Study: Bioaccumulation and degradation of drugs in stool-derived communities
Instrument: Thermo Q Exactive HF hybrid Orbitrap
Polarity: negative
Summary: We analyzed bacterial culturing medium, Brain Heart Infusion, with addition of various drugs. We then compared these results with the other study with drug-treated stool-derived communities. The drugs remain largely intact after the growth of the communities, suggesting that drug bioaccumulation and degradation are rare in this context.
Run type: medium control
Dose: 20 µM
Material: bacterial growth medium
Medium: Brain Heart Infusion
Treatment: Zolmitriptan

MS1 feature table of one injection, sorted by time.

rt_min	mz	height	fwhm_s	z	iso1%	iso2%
0.68	140.017	1.2e5	8	-	-	-
0.69	114.055	8.2e5	9	1	9	-
0.69	102.985	5.5e5	4	-	-	-
0.69	103.919	3.1e5	4	-	-	-
0.69	121.076	2.8e5	3	-	-	-
0.69	213.916	2.6e5	4	-	-	-
0.69	184.007	1.7e5	10	-	-	-
0.70	239.067	1.1e6	3	1	15	-
0.70	149.027	9.1e5	7	-	-	-
0.70	337.993	4.9e5	4	-	-	-
0.70	320.110	3.8e5	7	-	-	-
0.70	388.136	2.2e5	6	-	-	-
0.70	159.049	1.8e5	7	-	-	-
0.70	272.076	1.4e5	5	-	-	-
0.71	265.104	9.1e5	5	-	-	-
0.71	130.050	8.3e5	2	-	-	-
0.71	212.884	5.3e5	6	-	-	-
0.71	221.078	3.8e5	3	-	-	-
0.71	153.019	3.2e5	4	-	-	-
0.71	278.068	2.6e5	6	-	-	-
0.71	351.918	2.3e5	5	-	-	-
0.71	241.970	2.3e5	2	-	-	-
0.71	126.055	2.1e5	5	-	-	-
0.71	290.009	2.0e5	5	-	-	-
0.71	368.146	1.7e5	6	-	-	-
0.71	222.830	1.6e5	5	-	-	-
0.71	197.808	1.4e5	4	-	-	-
0.71	316.102	1.3e5	8	-	-	-
0.71	253.047	1.3e5	4	-	-	-
0.71	232.028	3.3e5	8	-	-	-
0.71	227.140	2.1e5	8	-	-	-
0.71	385.993	1.8e5	4	-	-	-
0.71	362.157	1.8e5	5	-	-	-
0.71	102.055	1.8e5	3	-	-	-
0.71	63.992	1.7e5	6	-	-	-
0.71	256.065	1.6e5	5	-	-	-
0.71	195.086	1.6e5	5	-	-	-
0.71	368.219	1.5e5	8	-	-	-
0.71	243.060	1.5e5	4	-	-	-
0.71	343.126	1.5e5	4	-	-	-
0.71	352.118	1.5e5	7	-	-	-
0.71	448.184	1.3e5	6	-	-	-
0.72	190.050	5.8e5	7	-	-	-
0.72	168.041	4.5e5	3	-	-	-
0.72	269.078	3.3e5	4	-	-	-
0.72	171.946	2.6e5	3	-	-	-
0.72	349.116	2.4e5	5	-	-	-
0.72	255.062	1.9e5	3	-	-	-
0.72	590.247	1.6e5	4	-	-	-
0.72	360.142	1.6e5	5	-	-	-
0.72	207.062	1.3e5	2	-	-	-
0.72	371.977	1.2e5	2	-	-	-
0.73	187.042	1.3e6	2	-	-	-
0.73	128.017	8.4e5	4	-	-	-
0.73	175.061	7.3e5	7	-	-	-
0.73	375.189	7.1e5	6	1	24	-
0.73	157.011	4.7e5	3	-	-	-
0.73	186.045	3.7e5	2	-	-	-
0.73	144.959	3.1e5	3	-	-	-
0.73	112.040	2.8e5	3	-	-	-
0.73	349.902	2.1e5	2	-	-	-
0.73	232.975	1.7e5	2	-	-	-
0.73	188.949	1.2e6	3	-	-	-
0.73	209.066	4.6e5	3	-	-	-
0.73	292.115	4.5e5	3	-	-	-
0.73	320.074	3.5e5	3	-	-	-
0.73	405.200	2.3e5	5	-	-	-
0.73	111.008	1.7e5	4	-	-	-
0.73	197.093	1.7e5	7	-	-	-
0.73	417.199	1.6e5	4	-	-	-
0.73	299.088	1.6e5	3	-	-	-
0.74	218.013	1.1e6	3	-	-	-
0.74	125.035	6.1e5	4	-	-	-
0.74	216.056	5.7e5	3	-	-	-
0.74	527.252	3.9e5	5	1	31	-
0.74	184.097	3.9e5	3	-	-	-
0.74	332.125	3.4e5	5	-	-	-
0.74	286.120	2.8e5	6	-	-	-
0.74	179.001	2.1e5	10	-	-	-
0.74	280.130	1.9e5	5	-	-	-
0.74	385.188	1.9e5	6	-	-	-
0.74	231.068	1.7e5	3	-	-	-
0.74	253.119	1.7e5	7	-	-	-
0.74	242.093	1.6e5	7	-	-	-
0.74	205.029	1.4e5	11	-	-	-
0.74	278.125	1.3e5	2	-	-	-
0.75	250.072	7.0e5	5	1	16	-
0.75	175.097	5.4e5	3	-	-	-
0.75	268.060	2.8e5	3	-	-	-
0.75	246.078	2.6e5	7	-	-	-
0.75	190.017	2.6e5	8	-	-	-
0.75	162.838	2.0e5	5	-	-	-
0.75	99.008	1.6e5	11	-	-	-
0.75	289.121	1.5e5	11	-	-	-
0.75	254.013	1.3e5	3	-	-	-
0.75	94.994	1.1e6	5	-	-	-
0.75	246.067	7.0e5	3	-	-	-
0.75	71.013	5.4e5	4	-	-	-
0.75	155.011	4.8e5	3	-	-	-
0.75	290.034	3.9e5	5	-	-	-
0.75	303.125	3.8e5	3	-	-	-
0.75	152.035	3.0e5	5	-	-	-
0.75	249.098	2.6e5	3	-	-	-
0.75	233.028	2.6e5	3	-	-	-
0.75	342.172	2.5e5	3	-	-	-
0.75	277.184	2.3e5	6	-	-	-
0.75	170.045	2.2e5	5	-	-	-
0.75	291.200	2.0e5	7	-	-	-
0.75	91.054	2.0e5	6	-	-	-
0.75	157.008	1.8e5	3	-	-	-
0.75	233.084	1.7e5	2	-	-	-
0.75	305.216	1.3e5	8	-	-	-
0.76	147.026	3.7e5	4	-	-	-
0.76	159.007	2.5e5	9	-	-	-
0.76	289.141	1.9e5	3	-	-	-
0.76	317.078	1.6e5	4	-	-	-
0.76	199.108	1.4e5	10	-	-	-
0.77	250.109	8.3e5	4	1	17	-
0.77	245.093	5.9e5	4	-	-	-
0.77	208.061	3.4e5	7	-	-	-
0.77	83.013	1.5e5	3	-	-	-
0.77	223.008	1.4e5	3	-	-	-
0.78	87.044	9.0e5	3	-	-	-
0.78	216.930	4.2e5	3	-	-	-
0.78	138.055	4.1e5	11	-	-	-
0.78	230.960	2.4e5	2	-	-	-
0.78	386.198	2.1e5	3	-	-	-
0.78	145.031	2.0e5	6	-	-	-
0.78	345.135	1.5e5	5	-	-	-
0.78	221.012	1.3e5	7	-	-	-
0.78	267.099	1.4e6	3	1	11	-
0.78	253.002	1.3e6	3	-	-	-
0.78	411.103	3.3e5	4	-	-	-
0.78	303.083	2.6e5	7	-	-	-
0.78	358.167	2.5e5	2	-	-	-
0.78	173.056	2.5e5	3	-	-	-
0.78	434.197	1.3e5	6	-	-	-
0.79	293.055	2.1e5	5	-	-	-
0.79	197.064	1.6e5	4	-	-	-
0.79	398.138	1.4e5	2	-	-	-
0.80	376.156	9.5e5	4	1	25	-
0.80	255.135	6.9e5	4	-	-	-
0.80	153.041	6.4e5	3	-	-	-
0.80	232.119	6.0e5	3	-	-	-
0.80	496.283	3.4e5	4	-	-	-
0.80	184.079	3.2e5	6	-	-	-
0.80	237.040	2.8e5	4	-	-	-
0.80	195.077	2.7e5	5	-	-	-
0.80	317.125	2.7e5	4	-	-	-
0.80	420.182	2.5e5	3	-	-	-
0.80	132.867	2.2e5	7	-	-	-
0.80	245.049	2.1e5	4	-	-	-
0.80	315.156	1.6e5	5	-	-	-
0.80	343.924	1.5e5	5	-	-	-
0.80	213.124	1.4e5	4	-	-	-
0.80	193.053	1.4e5	3	-	-	-
0.80	309.101	1.4e6	4	1	16	-
0.80	389.154	9.0e5	4	1	21	-
0.80	329.013	8.4e5	5	-	-	-
0.80	201.088	6.6e5	5	-	-	-
0.80	251.070	6.6e5	6	-	-	-
0.80	219.059	5.7e5	5	1	25	40
0.80	362.141	4.6e5	2	1	37	-
0.80	366.166	4.3e5	3	-	-	-
0.80	156.029	4.2e5	3	-	-	-
0.80	467.097	3.9e5	2	-	-	-
0.80	283.007	3.7e5	5	-	-	-
0.80	324.010	3.6e5	4	-	-	-
0.80	441.168	2.8e5	4	-	-	-
0.80	509.209	2.7e5	3	-	-	-
0.80	157.050	2.6e5	3	-	-	-
0.80	491.251	2.6e5	3	-	-	-
0.80	240.088	2.5e5	5	-	-	-
0.80	427.225	2.4e5	2	-	-	-
0.80	354.081	2.2e5	4	-	-	-
0.80	169.017	2.1e5	4	-	-	-
0.80	316.119	2.0e5	5	-	-	-
0.80	345.921	1.9e5	5	-	-	-
0.80	181.069	1.9e5	10	-	-	-
0.80	94.029	1.5e5	6	-	-	-
0.80	311.125	1.4e5	6	-	-	-
0.80	205.017	1.4e5	4	-	-	-
0.80	213.022	1.4e5	6	-	-	-
0.81	374.144	9.3e5	4	1	23	-
0.81	84.950	8.1e5	8	-	-	-
0.81	295.110	6.9e5	3	-	-	-
0.81	357.167	3.7e5	7	-	-	-
0.81	269.114	3.4e5	15	-	-	-
0.81	197.056	3.2e5	3	-	-	-
0.81	297.075	2.8e5	5	-	-	-
0.81	370.016	2.4e5	4	-	-	-
0.81	394.198	2.2e5	3	-	-	-
0.81	154.050	2.1e5	6	-	-	-
0.81	372.183	2.0e5	4	-	-	-
0.81	187.061	1.9e5	4	-	-	-
0.81	214.072	1.8e5	10	-	-	-
0.81	248.093	1.7e5	5	-	-	-
0.81	297.109	1.5e5	6	-	-	-
0.82	301.141	1.0e6	4	1	14	-
0.82	243.135	8.2e5	5	1	16	-
0.82	248.060	3.9e5	4	-	-	-
0.82	233.012	3.3e5	5	-	-	-
0.82	232.028	3.2e5	3	-	-	-
0.82	410.210	3.0e5	3	-	-	-
0.82	196.097	2.7e5	4	-	-	-
0.82	266.115	2.5e5	4	-	-	-
0.82	229.083	2.3e5	5	-	-	-
0.82	182.388	2.2e5	3	-	-	-
0.82	212.093	1.7e5	9	-	-	-
0.82	133.050	1.7e5	14	-	-	-
0.82	189.076	1.5e5	3	-	-	-
0.82	151.006	1.0e6	5	-	-	-
0.82	480.172	9.9e5	3	1	25	-
0.82	283.130	8.3e5	7	-	-	-
0.82	112.016	6.9e5	3	-	-	-
0.82	331.156	6.7e5	3	-	-	-
0.82	425.209	6.1e5	5	-	-	-
0.82	194.045	5.3e5	5	-	-	-
0.82	189.040	4.3e5	4	-	-	-
0.82	257.067	4.1e5	7	-	-	-
0.82	271.167	3.2e5	3	-	-	-
0.82	183.780	2.6e5	3	-	-	-
0.82	226.018	2.3e5	9	-	-	-
0.82	157.014	2.3e5	5	-	-	-
0.82	413.209	2.3e5	4	-	-	-
0.82	110.691	2.1e5	2	-	-	-
0.82	179.038	2.1e5	3	-	-	-
0.82	72.775	2.0e5	2	-	-	-
0.82	179.034	1.9e5	7	-	-	-
0.82	315.922	1.9e5	5	-	-	-
0.82	133.013	1.8e5	5	-	-	-
0.82	228.087	1.7e5	12	-	-	-
0.82	230.067	1.7e5	5	-	-	-
0.82	72.774	1.7e5	3	-	-	-
0.82	371.016	1.5e5	4	-	-	-
0.82	103.003	1.5e5	5	-	-	-
0.82	321.110	1.4e5	8	-	-	-
0.82	212.056	1.4e5	7	-	-	-
0.82	154.998	1.4e5	8	-	-	-
0.82	252.037	1.4e5	4	-	-	-
0.82	430.887	1.3e5	2	-	-	-
0.82	446.292	1.3e5	6	-	-	-
0.82	319.002	1.3e5	6	-	-	-
0.82	454.006	1.2e5	2	-	-	-
0.83	216.087	1.3e6	8	1	14	-
0.83	342.204	1.2e6	5	-	-	-
0.83	231.077	9.9e5	5	1	17	-
0.83	246.991	4.4e5	2	-	-	-
0.83	256.950	3.9e5	4	-	-	-
0.83	227.089	3.3e5	4	-	-	-
0.83	328.156	3.2e5	4	-	-	-
0.83	257.078	3.1e5	5	-	-	-
0.83	102.019	2.9e5	6	-	-	-
0.83	247.109	2.7e5	4	-	-	-
0.83	171.029	2.7e5	5	-	-	-
0.83	269.151	2.6e5	7	-	-	-
0.83	235.926	2.2e5	8	-	-	-
0.83	149.024	2.1e5	9	-	-	-
0.83	290.107	1.9e5	8	-	-	-
0.83	218.997	1.9e5	5	-	-	-
0.83	341.005	1.6e5	13	-	-	-
0.83	281.115	1.5e5	7	-	-	-
0.83	292.115	1.5e5	3	-	-	-
0.83	538.293	1.4e5	3	-	-	-
0.83	154.014	1.4e5	6	-	-	-
0.83	285.146	1.4e5	13	-	-	-
0.83	162.982	1.4e5	34	-	-	-
0.83	172.991	1.4e5	3	-	-	-
0.83	154.087	1.3e5	5	-	-	-
0.83	272.114	1.3e5	5	-	-	-
0.83	189.022	1.3e5	9	-	-	-
0.83	263.035	1.2e5	10	-	-	-
0.83	153.066	1.2e5	6	-	-	-
0.84	425.173	5.9e5	3	1	21	-
0.84	142.050	4.4e5	10	-	-	-
0.84	200.056	4.0e5	3	-	-	-
0.84	243.099	3.6e5	9	-	-	-
0.84	217.065	3.3e5	4	-	-	-
0.84	424.225	3.2e5	2	-	-	-
0.84	148.043	2.9e5	15	-	-	-
0.84	246.044	1.8e5	3	-	-	-
0.84	116.043	1.6e5	6	-	-	-
0.84	295.864	1.4e5	4	-	-	-
0.84	188.997	1.3e5	27	-	-	-
0.84	173.062	3.9e5	6	-	-	-
0.84	182.028	3.1e5	11	-	-	-
0.84	303.099	3.1e5	5	-	-	-
0.84	467.081	2.5e5	3	-	-	-
0.84	119.036	2.2e5	2	-	-	-
0.84	304.048	1.9e5	6	-	-	-
0.84	456.195	1.9e5	2	-	-	-
0.84	230.122	1.6e5	8	-	-	-
0.84	183.030	1.5e5	6	-	-	-
0.84	444.156	1.4e5	2	-	-	-
0.84	391.024	1.4e5	4	-	-	-
0.84	241.041	1.3e5	5	-	-	-
0.85	325.120	1.1e6	6	1	21	-
0.85	332.059	8.7e5	5	-	-	-
0.85	254.067	6.7e5	3	-	-	-
0.85	389.052	5.4e5	8	-	-	-
0.85	262.096	3.9e5	4	-	-	-
0.85	288.109	3.2e5	7	-	-	-
0.85	215.067	3.1e5	3	-	-	-
0.85	334.056	2.9e5	4	-	-	-
0.85	432.145	2.2e5	3	-	-	-
0.85	343.207	1.9e5	6	-	-	-
0.85	173.926	1.8e5	7	-	-	-
0.85	487.144	1.7e5	3	-	-	-
0.85	308.081	1.6e5	6	-	-	-
0.85	155.001	1.6e5	5	-	-	-
0.85	361.096	1.4e5	5	-	-	-
0.85	412.082	1.3e5	3	-	-	-
0.85	381.116	1.2e5	2	-	-	-
0.86	194.996	7.1e5	7	-	-	-
0.86	304.079	3.5e5	5	-	-	-
0.86	237.088	1.6e5	3	-	-	-
0.86	117.018	1.0e6	4	-	-	-
0.86	134.046	7.9e5	5	-	-	-
0.86	114.019	6.9e5	7	-	-	-
0.86	296.082	3.9e5	5	-	-	-
0.86	168.066	2.7e5	6	-	-	-
0.86	199.072	2.4e5	5	-	-	-
0.86	601.159	2.3e5	3	-	-	-
0.86	432.181	1.8e5	3	-	-	-
0.86	105.016	1.7e5	3	-	-	-
0.86	303.131	1.3e5	3	-	-	-
0.86	286.177	1.2e5	5	-	-	-
0.87	272.125	7.8e5	5	-	-	-
0.87	129.019	4.2e5	6	-	-	-
0.87	253.083	3.7e5	5	-	-	-
0.87	75.008	2.7e5	7	-	-	-
0.87	135.010	2.4e5	6	-	-	-
0.87	567.247	1.9e5	3	-	-	-
0.87	89.004	1.7e5	5	-	-	-
0.88	241.083	1.4e6	5	1	11	27
0.88	318.110	9.1e5	6	1	21	-
0.88	538.209	7.2e5	3	1	22	-
0.88	241.054	6.6e5	5	-	-	-
0.88	182.045	6.0e5	8	-	-	-
0.88	355.076	3.8e5	4	-	-	-
0.88	261.108	2.0e5	5	-	-	-
0.88	143.045	1.7e5	6	-	-	-
0.89	468.247	1.1e6	5	1	26	-
0.89	272.104	1.1e6	5	1	17	-
0.89	169.061	9.6e5	5	1	9	-
0.89	341.044	9.3e5	4	1	18	-
0.89	291.007	2.0e5	6	-	-	-
0.89	79.956	2.1e5	6	-	-	-
0.90	483.212	7.5e5	4	1	33	-
0.90	219.077	7.3e5	6	-	-	-
0.90	301.083	2.9e5	5	-	-	-
0.90	537.166	1.7e5	4	-	-	-
0.90	223.109	1.7e5	11	-	-	-
0.91	260.104	1.2e6	5	-	-	-
0.91	309.109	1.2e6	6	1	14	-
0.91	277.060	8.7e5	7	1	14	38
0.91	286.141	8.1e5	7	1	13	-
0.91	143.034	6.6e5	5	-	-	-
0.91	263.104	6.4e5	6	-	-	-
0.91	60.280	5.3e5	5	-	-	-
0.91	514.231	4.7e5	4	1	37	-
0.91	242.116	4.1e5	5	-	-	-
0.91	248.077	3.8e5	5	-	-	-
0.91	204.087	2.3e5	3	-	-	-
0.91	276.055	2.2e5	8	-	-	-
0.91	596.331	2.0e5	3	-	-	-
0.91	242.093	1.7e5	5	-	-	-
0.91	173.962	1.6e5	2	-	-	-
0.91	242.050	1.6e5	4	-	-	-
0.91	303.027	1.3e5	5	-	-	-
0.91	275.104	1.3e6	4	-	-	-
0.91	186.040	1.0e6	6	-	-	-
0.91	505.230	9.1e5	5	1	26	-
0.91	60.279	5.3e5	5	-	-	-
0.91	197.129	5.0e5	5	-	-	-
0.91	207.049	3.1e5	2	-	-	-
0.91	502.231	2.8e5	4	-	-	-
0.91	386.157	2.7e5	5	-	-	-
0.91	410.249	2.0e5	9	-	-	-
0.91	181.061	1.7e5	5	-	-	-
0.91	779.294	1.6e5	3	-	-	-
0.91	99.044	1.6e5	5	-	-	-
0.91	192.023	1.5e5	13	-	-	-
0.91	301.012	1.3e5	7	-	-	-
0.92	61.987	1.4e6	8	-	-	-
0.92	331.115	1.2e6	2	-	-	-
0.92	482.262	1.1e6	5	1	23	-
0.92	190.076	8.8e5	3	-	-	-
0.92	385.071	7.0e5	3	-	-	-
0.92	271.095	5.4e5	4	-	-	-
0.92	140.035	5.0e5	9	-	-	-
0.92	80.964	4.3e5	3	-	-	-
0.92	171.946	3.7e5	3	-	-	-
0.92	181.098	3.5e5	4	-	-	-
0.92	517.231	3.1e5	3	-	-	-
0.92	386.114	2.7e5	3	-	-	-
0.92	477.246	2.5e5	3	-	-	-
0.92	169.098	2.3e5	6	-	-	-
0.92	274.130	1.9e5	11	-	-	-
0.92	238.049	1.8e5	3	-	-	-
